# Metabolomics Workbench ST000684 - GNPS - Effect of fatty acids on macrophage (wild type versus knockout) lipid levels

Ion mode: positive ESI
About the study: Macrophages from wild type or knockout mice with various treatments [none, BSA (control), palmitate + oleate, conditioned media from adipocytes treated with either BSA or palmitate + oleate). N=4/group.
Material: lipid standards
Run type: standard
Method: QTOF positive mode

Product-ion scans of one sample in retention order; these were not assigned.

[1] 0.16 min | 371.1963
371.192(1000)
310.949(19)
268.971(172)
266.974(17)
259.186(42)
241.174(23)
234.883(18)
166.950(48)
147.063(24)
129.052(90)
111.043(17)
101.061(18)
88.110(19)
59.062(766)

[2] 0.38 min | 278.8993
205.086(120)
149.023(1000)
121.028(42)
114.893(28)

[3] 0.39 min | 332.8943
332.895(324)
234.917(774)
136.940(1000)

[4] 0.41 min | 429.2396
429.234(1000)
368.849(12)
347.164(10)
346.940(8)
331.068(18)
331.037(10)
330.956(101)
327.153(9)
249.028(48)
248.956(8)
218.941(11)
166.950(92)
150.975(12)
136.939(17)

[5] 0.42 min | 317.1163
317.115(1000)
234.918(82)
218.944(211)
196.952(9)
136.941(384)

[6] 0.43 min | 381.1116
381.112(1000)
364.171(32)
346.274(25)
307.069(14)
299.130(17)
299.014(27)
298.927(21)
283.135(29)
283.087(22)
252.052(24)
171.070(19)
103.137(19)
102.130(63)
59.064(18)

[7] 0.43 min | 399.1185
317.115(1000)
316.922(98)
301.137(32)
300.949(166)
234.921(36)
218.944(108)
136.941(180)
120.966(25)

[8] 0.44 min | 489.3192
489.320(1000)
472.296(11)
415.174(10)
407.261(9)
407.183(10)
406.934(15)
379.018(107)
362.994(11)
359.140(15)
359.112(11)
317.115(12)
269.049(30)
171.069(84)
59.067(9)

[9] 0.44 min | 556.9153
556.907(860)
426.137(1000)
425.143(358)
409.155(311)
392.904(926)
392.835(441)
376.930(785)
371.225(395)
301.141(514)
294.933(528)
279.159(371)
279.089(543)
212.843(507)
136.943(417)

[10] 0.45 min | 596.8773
596.879(186)
552.739(77)
535.016(101)
515.186(103)
499.214(49)
499.157(53)
426.139(75)
425.145(135)
409.180(55)
319.115(1000)
318.113(407)
317.130(68)
317.112(100)
211.098(95)

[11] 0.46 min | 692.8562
632.710(176)
630.764(88)
599.710(258)
588.825(170)
586.856(255)
568.723(557)
482.838(154)
425.121(386)
415.194(1000)
381.121(274)
317.112(333)
307.116(123)
176.878(280)
136.944(205)

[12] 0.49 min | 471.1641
471.165(1000)
454.257(13)
453.137(7)
411.180(19)
390.211(12)
383.327(24)
349.019(23)
301.144(27)
247.132(10)
114.063(12)
113.060(61)
88.119(14)
85.075(48)
59.063(156)

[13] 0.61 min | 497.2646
497.270(1000)
480.408(54)
438.217(37)
437.195(427)
437.060(51)
377.178(88)
377.127(298)
376.927(48)
332.927(62)
261.046(51)
111.093(575)
111.054(47)
83.061(92)
69.046(41)

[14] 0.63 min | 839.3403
839.341(225)
453.167(1000)
425.136(303)

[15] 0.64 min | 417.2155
417.220(1000)
400.353(42)
400.258(42)
357.080(29)
356.945(49)
335.145(29)
335.116(57)
283.142(128)
139.121(77)
136.084(30)
121.093(43)
120.089(281)
119.088(355)
102.125(39)

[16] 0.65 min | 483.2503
483.249(1000)
481.732(6)
423.237(9)
415.214(244)
397.204(7)
295.122(10)
281.143(15)
281.120(6)
135.080(24)
119.087(102)
69.047(236)

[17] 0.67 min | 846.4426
846.441(513)
432.239(620)
415.214(1000)
281.139(53)
135.081(46)
119.086(117)

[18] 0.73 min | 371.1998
354.278(29)
353.277(29)
289.118(26)
285.168(33)
268.977(242)
248.905(31)
241.188(56)
166.953(114)
147.060(39)
129.054(96)
123.076(22)
111.044(25)
88.115(73)
59.062(1000)

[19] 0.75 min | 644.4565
627.470(214)
627.448(48)
609.433(79)
459.280(357)
415.247(47)
366.135(213)
365.133(29)
230.247(1000)
221.138(80)
177.106(31)
133.093(31)
133.083(82)
89.060(87)

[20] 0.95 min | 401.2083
401.209(1000)
392.761(28)
384.167(18)
341.092(79)
340.972(29)
338.981(19)
296.954(93)
281.159(20)
256.965(24)
236.929(24)
214.952(34)
89.115(61)
88.113(133)
59.063(513)

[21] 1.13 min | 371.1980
371.193(1000)
355.220(38)
354.353(32)
353.271(18)
268.976(187)
259.188(27)
166.950(60)
147.065(40)
129.055(69)
111.043(34)
88.112(28)
59.063(837)

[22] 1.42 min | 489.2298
489.227(1000)
480.806(87)
429.270(62)
429.242(51)
426.917(45)
383.137(56)
369.167(76)
368.988(42)
366.944(65)
322.834(64)
309.212(67)
306.930(67)
301.147(62)
105.073(137)

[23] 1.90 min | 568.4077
568.408(153)
510.355(1000)
492.345(61)
184.073(100)

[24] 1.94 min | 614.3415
614.336(1000)
554.317(110)
532.337(856)
516.361(30)
511.226(36)
473.267(291)
451.219(244)
415.251(34)
336.128(78)
335.124(66)
262.076(17)
104.107(29)

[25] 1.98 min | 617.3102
617.314(1000)
582.405(46)
532.335(990)
473.263(368)
470.358(20)
454.364(43)
452.222(27)
104.107(28)

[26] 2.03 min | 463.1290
463.135(319)
446.118(104)
445.121(151)
371.101(430)
355.069(334)
342.022(104)
301.139(172)
297.081(370)
281.052(1000)
265.019(105)
223.064(621)
207.033(336)
149.047(112)
59.064(123)

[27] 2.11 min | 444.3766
444.379(1000)
427.371(89)
427.300(14)
409.351(18)
409.322(42)
409.224(21)
341.981(13)
337.177(13)
324.237(15)
301.149(27)
185.116(73)
102.129(27)
88.115(22)
59.064(293)

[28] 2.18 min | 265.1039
265.101(887)
219.143(35)
205.088(145)
204.930(94)
191.071(47)
182.168(64)
149.066(44)
149.023(1000)
145.051(96)
145.017(43)
128.956(34)
121.031(70)
100.076(536)
72.046(160)

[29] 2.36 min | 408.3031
391.341(1000)
391.286(773)
362.297(77)
279.156(123)
266.176(61)
251.048(167)
250.177(314)
221.174(264)
195.123(850)
167.034(121)
149.023(920)
133.087(138)
130.160(70)
89.061(118)

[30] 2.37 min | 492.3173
475.298(1000)
436.226(29)
419.232(484)
411.097(33)
380.162(27)
369.009(23)
363.172(692)
307.108(284)
301.134(31)
251.047(162)
214.153(21)
102.130(105)
88.113(30)

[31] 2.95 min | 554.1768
554.175(291)
537.148(96)
519.141(46)
445.117(27)
371.100(1000)
355.070(631)
341.017(29)
297.082(47)
281.051(188)
266.999(170)
223.064(218)
207.032(81)

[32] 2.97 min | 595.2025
595.200(1000)
577.401(21)
535.349(31)
535.319(23)
535.253(20)
535.225(17)
535.114(40)
534.901(20)
488.046(17)
430.899(17)
317.208(28)
317.113(127)
256.962(18)
59.063(182)

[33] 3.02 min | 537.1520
537.157(361)
496.305(89)
496.286(179)
477.294(113)
477.215(93)
372.947(100)
371.104(1000)
355.073(680)
342.030(35)
282.055(48)
281.047(138)
266.998(185)
223.062(137)
207.033(78)

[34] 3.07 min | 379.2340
362.324(107)
362.218(234)
319.159(196)
318.914(72)
258.968(112)
258.946(86)
250.086(1000)
232.076(770)
214.952(370)
204.081(126)
176.064(71)
149.028(69)
101.109(437)
100.113(183)

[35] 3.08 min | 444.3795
444.378(1000)
427.392(32)
427.346(34)
409.361(26)
399.251(15)
384.256(46)
384.235(14)
324.235(33)
310.211(334)
309.211(105)
301.139(16)
185.123(24)
102.129(20)
59.063(353)

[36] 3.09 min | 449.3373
449.337(1000)
389.265(91)
375.244(33)
367.283(448)
366.119(13)
315.223(24)
104.992(48)
88.111(16)
59.063(455)

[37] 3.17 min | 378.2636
378.261(943)
361.336(358)
343.298(44)
325.206(159)
301.164(82)
284.981(79)
258.960(151)
257.964(180)
256.964(340)
255.226(113)
149.027(101)
133.083(95)
100.113(1000)
83.088(212)

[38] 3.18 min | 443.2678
443.266(1000)
383.246(129)
309.210(889)

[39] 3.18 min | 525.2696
525.270(511)
465.250(1000)
405.233(50)
391.213(166)
367.279(35)
213.003(59)

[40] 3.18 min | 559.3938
559.400(1000)
469.192(11)
412.307(53)
300.159(9)
281.176(9)
113.063(22)
59.064(160)

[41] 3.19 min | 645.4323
645.432(242)
367.282(115)
301.141(1000)

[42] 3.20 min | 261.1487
201.110(132)
201.070(132)
160.082(117)
160.036(117)
159.997(117)
159.034(389)
158.997(88)
141.007(317)
140.000(165)
107.073(48)
99.982(70)
99.974(70)
98.976(1000)
54.988(34)

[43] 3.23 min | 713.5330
713.529(1000)
696.531(20)
696.477(13)
678.573(12)
653.510(18)
653.461(14)
426.325(16)
426.303(12)
369.294(253)
368.285(513)
367.284(323)
59.063(40)

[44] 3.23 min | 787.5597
787.559(1000)
727.537(298)
695.515(18)
653.503(52)
653.478(30)
635.495(39)
635.481(21)
443.314(31)
443.266(636)
401.249(42)
397.337(20)
397.291(69)
383.245(79)
309.208(201)

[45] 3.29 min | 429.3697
429.364(1000)
412.368(13)
412.342(12)
412.180(18)
341.019(32)
327.146(24)
327.087(24)
309.166(15)
306.947(15)
299.964(15)
295.208(13)
256.134(14)
88.115(31)
59.063(605)

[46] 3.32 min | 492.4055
492.403(696)
475.300(557)
457.167(27)
419.233(261)
411.095(37)
391.279(37)
369.017(24)
363.172(313)
362.185(22)
307.113(121)
251.048(68)
149.023(30)
102.129(1000)
101.109(33)

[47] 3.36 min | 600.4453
583.476(31)
583.440(142)
453.357(1000)
425.326(659)
415.253(539)
411.317(31)
355.209(49)
327.179(558)
177.111(80)
141.092(30)
133.085(125)
89.060(43)

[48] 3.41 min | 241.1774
200.059(182)
181.114(40)
181.020(90)
180.978(287)
159.116(34)
159.035(148)
158.993(63)
140.041(32)
140.002(618)
116.985(56)
98.976(1000)
84.086(40)
54.991(39)

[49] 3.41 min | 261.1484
261.145(229)
226.182(151)
220.064(153)
201.061(308)
201.025(176)
160.035(314)
160.008(131)
159.995(349)
159.030(534)
158.999(235)
141.002(303)
140.008(110)
99.978(255)
98.977(1000)

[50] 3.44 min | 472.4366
472.434(560)
455.361(113)
455.244(55)
437.371(43)
437.350(104)
419.353(88)
414.347(42)
414.273(338)
414.252(87)
413.266(1000)
301.133(59)
185.081(76)
139.074(30)
102.129(893)

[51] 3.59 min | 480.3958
480.397(1000)
463.395(106)
463.296(14)
462.433(16)
462.251(59)
445.357(21)
439.317(69)
414.264(17)
167.993(121)
149.023(20)
90.122(16)
90.094(20)
89.117(175)
88.113(440)

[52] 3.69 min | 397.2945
397.292(1000)
379.344(12)
379.304(10)
338.342(22)
337.289(9)
323.231(10)
285.167(153)
256.962(20)
216.945(12)
173.042(117)
155.031(81)
119.028(27)
88.113(19)
59.063(25)

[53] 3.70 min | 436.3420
436.341(1000)
419.370(104)
419.321(26)
395.104(32)
391.284(387)
377.128(101)
279.156(50)
261.148(25)
261.046(36)
217.051(21)
167.034(58)
149.023(312)
113.134(16)
71.087(14)

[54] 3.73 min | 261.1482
226.179(62)
220.064(71)
208.164(69)
201.060(259)
201.022(138)
160.033(158)
159.999(236)
159.034(140)
158.996(192)
141.036(73)
141.005(268)
140.000(306)
99.979(258)
98.976(1000)

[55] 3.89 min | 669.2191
669.222(1000)
652.512(6)
652.471(34)
652.432(9)
652.395(6)
413.265(22)
279.189(6)
279.156(5)
279.092(36)
59.063(135)

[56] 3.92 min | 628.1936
628.195(771)
611.169(59)
593.159(87)
445.120(293)
429.089(153)
371.102(1000)
355.071(875)
341.019(176)
297.082(79)
281.052(178)
267.000(190)
241.074(32)
223.063(250)
207.033(69)

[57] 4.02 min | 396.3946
396.393(1000)
338.341(36)
295.195(28)
59.063(976)

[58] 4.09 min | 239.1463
224.128(70)
222.158(75)
221.162(105)
197.092(226)
180.978(70)
163.075(1000)
155.046(102)
154.085(56)
133.084(60)
127.051(98)
105.033(400)
84.083(66)
77.039(69)
59.053(63)

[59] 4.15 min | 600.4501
583.440(226)
538.851(58)
453.358(1000)
425.326(442)
415.255(802)
400.984(75)
327.209(94)
327.184(352)
299.154(156)
262.984(72)
210.113(59)
177.110(90)
133.087(136)
89.060(79)

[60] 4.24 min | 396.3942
396.394(950)
338.340(30)
295.195(32)
118.122(25)
59.063(1000)
